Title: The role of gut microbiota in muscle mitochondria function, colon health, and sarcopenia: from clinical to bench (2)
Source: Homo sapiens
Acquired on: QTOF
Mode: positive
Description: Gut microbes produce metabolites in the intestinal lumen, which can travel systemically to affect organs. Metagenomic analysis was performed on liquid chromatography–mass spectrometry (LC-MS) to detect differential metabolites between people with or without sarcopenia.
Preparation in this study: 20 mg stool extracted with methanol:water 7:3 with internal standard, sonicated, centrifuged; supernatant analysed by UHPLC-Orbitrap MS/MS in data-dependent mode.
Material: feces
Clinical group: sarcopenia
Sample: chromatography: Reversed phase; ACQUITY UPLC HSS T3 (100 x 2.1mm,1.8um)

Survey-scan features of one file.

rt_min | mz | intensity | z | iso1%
0.69 | 316.920 | 8.1e3 | 1 | 5
0.69 | 218.943 | 3.7e3 | - | -
0.70 | 136.940 | 4.4e4 | 1 | 1
0.70 | 332.894 | 2.7e4 | 1 | 4
0.70 | 234.917 | 1.9e4 | 1 | 4
0.70 | 528.847 | 5.3e3 | - | -
0.70 | 626.823 | 4.0e3 | - | -
0.70 | 414.896 | 3.7e3 | - | -
0.70 | 512.873 | 3.6e3 | - | -
0.70 | 610.849 | 2.7e3 | - | -
0.70 | 430.870 | 2.5e3 | - | -
0.70 | 530.845 | 2.0e3 | - | -
0.70 | 628.822 | 1.6e3 | - | -
0.73 | 223.024 | 5.4e3 | - | -
0.73 | 212.843 | 4.3e3 | - | -
0.74 | 296.066 | 1.7e4 | 1 | 6
0.76 | 145.170 | 4.9e4 | 1 | 6
0.77 | 203.087 | 2.1e4 | 1 | 5
0.79 | 332.894 | 4.5e3 | - | -
0.79 | 234.917 | 3.8e3 | - | -
0.81 | 104.108 | 1.0e5 | 1 | 3
0.81 | 170.058 | 8.2e4 | 1 | 4
0.81 | 301.153 | 5.6e4 | 1 | 8
0.81 | 235.202 | 4.6e4 | 1 | 8
0.81 | 198.089 | 4.3e3 | - | -
0.81 | 277.248 | 4.0e3 | - | -
0.81 | 285.178 | 1.8e3 | - | -
0.81 | 334.181 | 1.8e3 | - | -
0.82 | 146.154 | 4.7e4 | 1 | 6
0.82 | 182.058 | 3.7e3 | - | -
0.82 | 94.065 | 2.3e3 | - | -
0.82 | 154.084 | 1.8e3 | - | -
0.82 | 247.201 | 1.7e3 | - | -
0.82 | 310.242 | 1.6e3 | - | -
0.83 | 132.102 | 7.0e4 | 1 | 4
0.83 | 291.228 | 4.9e4 | 1 | 10
0.83 | 363.068 | 1.3e4 | 1 | 12
0.83 | 144.102 | 9.0e3 | 1 | 7
0.83 | 179.147 | 5.3e3 | 1 | 9
0.83 | 138.055 | 3.9e3 | - | -
0.83 | 303.227 | 3.4e3 | - | -
0.83 | 277.212 | 2.3e3 | - | -
0.83 | 296.226 | 2.0e3 | - | -
0.83 | 145.134 | 7.9e3 | - | -
0.83 | 139.050 | 2.0e3 | - | -
0.83 | 116.070 | 1.5e3 | - | -
0.83 | 55.055 | 1.5e3 | - | -
0.84 | 160.134 | 7.1e5 | 1 | 6
0.84 | 101.060 | 8.5e3 | - | -
0.84 | 118.086 | 4.1e3 | - | -
0.84 | 230.186 | 2.8e3 | - | -
0.84 | 155.082 | 2.1e3 | - | -
0.85 | 130.087 | 1.3e4 | - | -
0.85 | 84.081 | 5.0e3 | - | -
0.86 | 245.186 | 2.4e3 | - | -
0.87 | 165.131 | 4.6e4 | 1 | 4
0.87 | 345.058 | 1.7e3 | - | -
0.88 | 170.058 | 1.9e4 | 1 | 5
0.88 | 239.026 | 1.7e4 | 1 | 16
0.88 | 161.011 | 5.2e3 | 1 | 17
0.88 | 154.084 | 3.0e3 | - | -
0.88 | 203.087 | 1.8e3 | - | -
0.88 | 182.058 | 1.8e3 | - | -
0.88 | 82.494 | 1.7e3 | - | -
0.89 | 86.097 | 4.1e4 | 1 | 4
0.89 | 255.004 | 3.7e4 | 1 | 5
0.89 | 145.170 | 3.5e4 | - | -
0.89 | 176.989 | 2.2e4 | 1 | 4
0.89 | 188.175 | 5.5e3 | 1 | 7
0.89 | 90.007 | 3.6e3 | - | -
0.89 | 129.013 | 2.6e3 | - | -
0.89 | 112.087 | 2.1e3 | - | -
0.89 | 200.150 | 2.0e3 | - | -
0.89 | 103.123 | 1.8e3 | - | -
0.90 | 95.061 | 1.6e3 | - | -
0.91 | 104.108 | 2.7e4 | - | -
0.92 | 246.181 | 2.7e4 | 1 | 9
0.92 | 101.004 | 2.7e3 | - | -
0.92 | 202.191 | 2.5e3 | - | -
0.93 | 146.118 | 1.3e5 | 1 | 4
0.93 | 87.044 | 3.7e3 | - | -
0.93 | 213.123 | 1.6e3 | - | -
0.94 | 257.977 | 1.9e3 | - | -
0.94 | 94.065 | 1.6e3 | - | -
0.95 | 72.081 | 4.0e4 | 1 | 4
0.95 | 97.995 | 1.0e4 | - | -
0.95 | 90.483 | 3.6e3 | - | -
0.95 | 58.988 | 3.0e3 | - | -
0.95 | 124.039 | 2.3e3 | - | -
0.96 | 137.002 | 3.3e3 | - | -
0.96 | 118.086 | 2.0e3 | - | -
0.96 | 98.097 | 1.9e3 | - | -
0.96 | 140.071 | 1.8e3 | - | -
0.98 | 79.022 | 4.1e5 | 1 | 2
0.98 | 251.975 | 6.2e3 | 1 | 10
0.98 | 192.962 | 3.2e3 | - | -
0.99 | 160.134 | 7.1e5 | 1 | 6
0.99 | 101.060 | 8.2e3 | - | -
0.99 | 63.999 | 3.1e3 | - | -
1.01 | 146.154 | 8.3e4 | 1 | 5
1.02 | 179.147 | 1.2e4 | 1 | 6
1.03 | 86.097 | 2.5e5 | 1 | 3
1.03 | 69.070 | 1.5e3 | - | -
1.03 | 145.134 | 3.3e4 | - | -
1.03 | 128.107 | 3.7e3 | - | -
1.03 | 155.082 | 3.4e3 | - | -
1.08 | 139.050 | 7.8e3 | 1 | 6
1.08 | 187.180 | 4.0e3 | 1 | 12
1.09 | 168.113 | 3.6e3 | 1 | 9
1.10 | 230.186 | 1.0e4 | 1 | 8
1.10 | 125.107 | 1.9e3 | - | -
1.12 | 150.057 | 2.7e3 | - | -
1.13 | 124.039 | 2.9e4 | - | -
1.13 | 245.186 | 1.2e4 | 1 | 14
1.13 | 182.081 | 6.6e3 | 1 | 8
1.13 | 224.092 | 3.8e3 | - | -
1.13 | 203.139 | 2.5e3 | - | -
1.13 | 219.134 | 2.4e3 | - | -
1.13 | 204.134 | 2.3e3 | - | -
1.13 | 260.160 | 2.2e3 | - | -
1.13 | 136.076 | 2.2e3 | - | -
1.13 | 230.113 | 1.9e3 | - | -
1.13 | 226.108 | 1.9e3 | - | -
1.13 | 244.128 | 1.7e3 | - | -
1.13 | 136.062 | 1.7e3 | - | -
1.13 | 145.134 | 1.7e4 | 1 | 6
1.13 | 137.045 | 7.1e3 | - | -
1.13 | 128.107 | 2.8e3 | - | -
1.13 | 165.054 | 2.2e3 | - | -
1.13 | 288.192 | 2.0e3 | 1 | 16
1.13 | 217.119 | 1.9e3 | - | -
1.13 | 267.134 | 1.6e3 | - | -
1.14 | 69.070 | 2.3e3 | - | -
1.14 | 274.139 | 1.9e3 | - | -
1.14 | 70.066 | 1.7e3 | - | -
1.14 | 200.102 | 1.7e3 | - | -
1.15 | 240.098 | 2.7e4 | 1 | 9
1.15 | 114.067 | 1.5e4 | 1 | 4
1.15 | 165.131 | 6.7e3 | 1 | 9
1.15 | 186.124 | 2.7e3 | - | -
1.15 | 258.181 | 2.6e3 | 1 | 14
1.15 | 479.187 | 2.6e3 | 1 | 20
1.15 | 222.087 | 2.1e3 | - | -
1.16 | 176.989 | 7.3e3 | 1 | 5
1.16 | 251.975 | 2.5e3 | - | -
1.16 | 337.146 | 2.3e3 | - | -
1.17 | 192.962 | 1.6e3 | - | -
1.18 | 153.035 | 2.0e4 | 1 | 7
1.18 | 125.040 | 7.7e3 | 1 | 8
1.18 | 97.045 | 3.5e3 | - | -
1.18 | 170.061 | 2.7e3 | - | -
1.19 | 159.150 | 2.8e5 | 1 | 6
1.19 | 217.064 | 2.3e3 | - | -
1.19 | 173.079 | 2.2e3 | - | -
1.20 | 86.097 | 1.6e5 | 1 | 3
1.20 | 132.102 | 9.2e4 | 1 | 4
1.20 | 142.123 | 1.8e4 | 1 | 8
1.20 | 230.070 | 2.4e3 | - | -
1.20 | 103.123 | 1.9e3 | - | -
1.22 | 233.149 | 6.3e3 | 1 | 12
1.23 | 229.154 | 2.2e3 | - | -
1.24 | 142.098 | 3.6e3 | - | -
1.25 | 166.073 | 4.0e4 | 1 | 5
1.25 | 238.083 | 2.0e4 | 1 | 9
1.25 | 161.007 | 2.6e3 | - | -
1.25 | 346.197 | 1.9e3 | 1 | 20
1.25 | 174.123 | 1.5e3 | - | -
1.26 | 178.090 | 8.3e3 | 1 | 8
1.27 | 217.155 | 3.1e3 | 1 | 14
1.28 | 382.150 | 4.1e4 | 1 | 12
1.28 | 427.229 | 2.0e3 | - | -
1.28 | 184.108 | 1.8e3 | - | -
1.29 | 137.046 | 2.5e4 | 1 | 4
1.29 | 189.043 | 4.3e3 | - | -
1.29 | 291.070 | 2.7e3 | - | -
1.29 | 295.164 | 2.2e3 | 1 | 17
1.30 | 121.064 | 6.0e3 | 1 | 8
1.30 | 269.087 | 2.1e3 | - | -
1.30 | 307.044 | 1.9e3 | - | -
1.32 | 152.057 | 3.6e3 | 1 | 8
1.32 | 284.098 | 1.7e3 | - | -
1.33 | 203.139 | 1.6e3 | - | -
1.33 | 240.098 | 4.5e3 | - | -
1.33 | 185.092 | 3.7e3 | 1 | 12
1.33 | 244.202 | 3.0e3 | 1 | 12
1.33 | 156.113 | 2.0e3 | - | -
1.37 | 160.097 | 1.8e3 | - | -
1.37 | 227.150 | 1.7e3 | - | -
1.39 | 258.145 | 2.0e3 | - | -
1.43 | 217.155 | 4.8e3 | 1 | 10
1.43 | 86.061 | 4.7e3 | - | -
1.46 | 352.150 | 9.8e3 | 1 | 15
1.46 | 186.149 | 3.7e3 | 1 | 12
1.47 | 368.145 | 3.0e3 | - | -
1.47 | 152.107 | 1.7e3 | - | -
1.48 | 434.189 | 5.2e4 | 1 | 13
1.48 | 174.149 | 4.8e3 | 1 | 11
1.48 | 182.068 | 1.7e3 | - | -
1.49 | 121.064 | 3.3e3 | - | -
1.49 | 327.047 | 1.5e3 | - | -
1.50 | 182.129 | 6.4e3 | 1 | 9
1.50 | 271.081 | 2.8e3 | 1 | 14
1.51 | 311.073 | 3.4e3 | 1 | 15
1.52 | 299.110 | 1.8e3 | - | -
1.54 | 190.945 | 2.3e3 | - | -
1.55 | 302.207 | 1.6e3 | - | -
1.57 | 153.041 | 1.9e3 | - | -
1.57 | 245.161 | 1.9e3 | - | -
1.59 | 101.950 | 2.0e3 | - | -
1.59 | 184.060 | 1.6e3 | - | -
1.60 | 387.126 | 8.6e3 | 1 | 13
1.61 | 322.176 | 8.4e3 | 1 | 15
1.62 | 382.150 | 5.4e4 | 1 | 12
1.62 | 155.974 | 5.0e3 | - | -
1.62 | 157.018 | 3.2e3 | - | -
1.62 | 124.024 | 2.5e3 | - | -
1.62 | 214.988 | 2.2e3 | - | -
1.65 | 174.149 | 1.2e4 | 1 | 9
1.65 | 172.977 | 1.8e3 | - | -
1.66 | 98.976 | 4.6e4 | - | -
1.66 | 173.961 | 1.0e4 | 1 | 7
1.66 | 114.948 | 8.4e3 | - | -
1.66 | 140.002 | 4.9e3 | - | -
1.66 | 72.938 | 3.4e3 | - | -
1.66 | 260.160 | 1.5e3 | - | -
1.66 | 481.188 | 1.5e3 | 1 | 23
1.67 | 158.997 | 3.4e3 | - | -
1.69 | 240.098 | 7.7e3 | 1 | 11
1.70 | 463.193 | 4.3e3 | 1 | 21
1.70 | 150.055 | 1.7e3 | - | -
1.71 | 447.199 | 8.3e4 | 1 | 15
1.71 | 352.150 | 2.2e4 | 1 | 13
1.71 | 268.104 | 1.2e4 | 1 | 10
1.71 | 203.139 | 2.5e3 | 1 | 11
1.72 | 224.104 | 1.8e5 | 1 | 7
1.72 | 206.093 | 1.0e5 | 1 | 6
1.72 | 112.050 | 7.5e3 | - | -
1.72 | 246.085 | 4.6e3 | 1 | 13
1.72 | 136.062 | 3.1e3 | - | -
1.73 | 170.996 | 2.5e3 | - | -
1.73 | 189.124 | 1.9e3 | - | -
1.74 | 452.176 | 1.6e3 | 1 | 20
1.75 | 233.149 | 2.1e3 | 1 | 13
1.75 | 457.130 | 1.7e3 | - | -
1.76 | 255.084 | 2.0e3 | - | -
1.78 | 396.260 | 4.1e3 | 1 | 17
1.79 | 173.166 | 3.6e5 | 1 | 7
1.79 | 103.123 | 2.6e3 | - | -
1.80 | 86.097 | 2.7e4 | 1 | 4
1.80 | 156.139 | 1.4e4 | 1 | 8
1.81 | 131.049 | 3.8e3 | 1 | 12
1.82 | 120.081 | 1.2e5 | 1 | 5
1.82 | 166.087 | 8.0e4 | 1 | 5
1.82 | 103.054 | 8.8e3 | 1 | 8
1.82 | 264.054 | 2.9e3 | 1 | 11
1.82 | 77.039 | 2.7e3 | - | -
1.82 | 107.049 | 2.4e3 | - | -
1.82 | 149.060 | 1.6e3 | - | -
1.85 | 236.066 | 1.2e4 | 1 | 9
1.85 | 258.049 | 1.7e3 | - | -
1.87 | 167.056 | 5.2e3 | - | -
1.87 | 189.123 | 2.4e3 | - | -
1.87 | 371.130 | 1.6e3 | - | -
1.88 | 309.180 | 8.6e3 | 1 | 16
1.88 | 233.149 | 2.6e3 | 1 | 11
1.88 | 385.110 | 2.1e3 | 1 | 14
1.89 | 368.144 | 3.5e3 | 1 | 20
1.89 | 203.139 | 2.0e3 | - | -
1.90 | 387.126 | 4.6e3 | 1 | 15
1.92 | 382.150 | 6.5e3 | 1 | 17
1.92 | 244.104 | 5.4e3 | - | -
1.92 | 281.149 | 1.7e3 | - | -
1.92 | 236.092 | 2.1e3 | - | -
1.94 | 299.110 | 2.1e3 | 1 | 14
1.95 | 365.171 | 2.1e3 | - | -
1.95 | 238.082 | 2.0e3 | - | -
1.96 | 198.044 | 1.8e3 | - | -
1.96 | 100.076 | 1.0e5 | 1 | 3
1.96 | 239.091 | 5.5e3 | 1 | 16
1.96 | 122.057 | 2.5e3 | - | -
1.96 | 242.113 | 2.2e3 | - | -
1.97 | 297.095 | 1.2e4 | 1 | 12
1.97 | 313.089 | 8.1e3 | 1 | 12
1.97 | 244.202 | 4.5e3 | 1 | 12
1.97 | 329.063 | 1.8e3 | - | -
1.99 | 255.084 | 2.9e3 | 1 | 12
2.01 | 111.044 | 5.2e3 | 1 | 9
2.01 | 225.074 | 1.7e3 | - | -
2.02 | 231.170 | 5.8e3 | 1 | 13
2.02 | 217.105 | 4.0e3 | 1 | 9
2.02 | 298.139 | 1.9e3 | - | -
2.03 | 182.079 | 6.5e3 | 1 | 8
2.03 | 160.097 | 2.5e3 | - | -
2.03 | 269.099 | 2.2e3 | 1 | 17
2.03 | 195.122 | 1.8e3 | - | -
2.04 | 277.191 | 2.8e3 | 1 | 17
2.05 | 366.129 | 1.8e3 | 1 | 14
2.06 | 220.118 | 8.7e3 | 1 | 8
2.06 | 242.100 | 4.3e3 | 1 | 11
2.06 | 273.192 | 3.2e3 | 1 | 17
2.06 | 316.223 | 2.7e3 | 1 | 14
2.06 | 369.115 | 1.7e3 | 1 | 19
2.06 | 167.056 | 1.5e3 | - | -
2.06 | 271.081 | 3.9e3 | 1 | 13
2.07 | 299.171 | 2.8e3 | 1 | 16
2.08 | 387.126 | 1.8e3 | 1 | 21
2.09 | 236.066 | 1.2e4 | 1 | 11
2.09 | 382.150 | 3.8e3 | 1 | 18
2.09 | 293.185 | 2.8e3 | 1 | 18
2.11 | 457.131 | 2.5e4 | - | -
2.11 | 295.165 | 4.1e3 | 1 | 17
2.11 | 409.146 | 1.7e3 | 1 | 27
2.12 | 325.175 | 6.7e3 | 1 | 18
2.12 | 371.130 | 2.6e3 | 1 | 14
2.13 | 280.118 | 1.7e3 | - | -
2.15 | 311.074 | 2.6e4 | 1 | 9
2.15 | 306.118 | 1.1e4 | 1 | 13
2.15 | 127.039 | 1.1e4 | 1 | 6
2.15 | 327.047 | 6.2e3 | 1 | 13
2.15 | 85.029 | 4.1e3 | - | -
2.15 | 109.028 | 2.7e3 | - | -
2.15 | 145.050 | 2.1e3 | - | -
2.16 | 350.135 | 2.2e3 | 1 | 16
2.17 | 245.186 | 3.2e3 | 1 | 18
2.17 | 236.092 | 2.2e3 | - | -
2.17 | 213.098 | 1.6e3 | - | -
2.18 | 231.170 | 1.9e4 | 1 | 11
2.19 | 457.131 | 2.9e4 | 1 | 13
2.19 | 452.176 | 1.8e4 | 1 | 13
2.19 | 473.106 | 9.0e3 | 1 | 14
2.19 | 417.138 | 1.8e3 | 1 | 21
2.20 | 459.145 | 3.5e3 | - | -
2.21 | 111.044 | 2.5e4 | 1 | 5
2.21 | 83.050 | 4.3e3 | - | -
2.21 | 103.040 | 2.5e3 | - | -
2.22 | 225.073 | 1.4e4 | 1 | 7
2.22 | 196.144 | 7.5e3 | 1 | 10
2.22 | 387.126 | 6.8e3 | 1 | 14
2.23 | 366.130 | 4.4e3 | 1 | 16
2.23 | 237.123 | 3.7e3 | 1 | 10
2.23 | 255.133 | 2.0e3 | 1 | 18
2.24 | 409.146 | 1.8e3 | 1 | 20
2.25 | 222.088 | 1.2e5 | 1 | 7
2.25 | 188.067 | 3.3e4 | 1 | 5
2.25 | 245.088 | 1.1e4 | 1 | 8
2.25 | 204.077 | 7.7e3 | 1 | 13
2.25 | 170.056 | 7.0e3 | 1 | 6
2.25 | 267.070 | 6.6e3 | 1 | 9
2.25 | 244.069 | 4.2e3 | - | -
2.25 | 443.167 | 3.7e3 | 1 | 24
2.25 | 134.060 | 3.7e3 | - | -
2.26 | 311.074 | 1.6e4 | 1 | 9
2.26 | 306.119 | 4.0e3 | 1 | 11
2.26 | 121.029 | 2.4e3 | - | -
2.26 | 327.047 | 2.0e3 | - | -
2.26 | 496.201 | 1.5e3 | 1 | 26
2.27 | 288.123 | 7.9e3 | 1 | 19
2.27 | 501.157 | 7.2e3 | 1 | 17
2.28 | 209.126 | 1.7e4 | - | -
2.28 | 408.224 | 3.2e3 | 1 | 22
2.29 | 187.145 | 4.4e4 | 1 | 7
2.29 | 145.134 | 9.8e3 | 1 | 7
2.29 | 86.097 | 4.5e3 | - | -
2.29 | 336.191 | 4.3e3 | 1 | 20
2.29 | 128.107 | 3.0e3 | - | -
2.30 | 295.079 | 2.8e3 | 1 | 14
2.31 | 275.110 | 2.1e3 | - | -
2.31 | 229.154 | 1.5e3 | - | -
2.32 | 290.123 | 3.6e3 | 1 | 13
2.33 | 306.118 | 2.8e3 | 1 | 16
2.33 | 225.075 | 1.9e3 | - | -
2.33 | 197.068 | 1.8e3 | - | -
2.33 | 269.099 | 1.6e3 | - | -
2.35 | 187.180 | 8.8e3 | 1 | 12
2.35 | 452.176 | 7.1e3 | - | -
2.35 | 255.134 | 3.7e3 | 1 | 12
2.35 | 366.129 | 3.3e3 | 1 | 17
2.35 | 378.118 | 2.4e3 | 1 | 18
2.36 | 210.129 | 5.4e3 | 1 | 11
2.36 | 192.095 | 5.3e3 | - | -
2.36 | 109.028 | 4.3e3 | - | -
2.36 | 473.106 | 4.2e3 | - | -
2.36 | 193.102 | 3.0e3 | 1 | 10
2.36 | 218.139 | 2.5e3 | - | -
2.36 | 285.217 | 1.5e3 | - | -
2.36 | 306.156 | 2.0e3 | 1 | 15
2.36 | 455.115 | 1.5e3 | - | -
2.37 | 238.082 | 4.6e3 | - | -
2.37 | 260.064 | 1.8e3 | - | -
2.38 | 245.150 | 1.7e3 | - | -
2.39 | 261.131 | 1.1e4 | 1 | 8
2.39 | 239.149 | 7.4e3 | 1 | 10
2.39 | 188.070 | 6.5e3 | 1 | 10
2.39 | 205.097 | 3.4e3 | 1 | 14
2.40 | 385.110 | 1.0e4 | 1 | 11
2.40 | 286.107 | 2.8e3 | 1 | 23
2.40 | 292.118 | 2.3e3 | - | -
2.40 | 236.092 | 2.1e3 | - | -
2.40 | 380.154 | 1.9e3 | 1 | 18
2.41 | 231.170 | 3.9e3 | 1 | 13
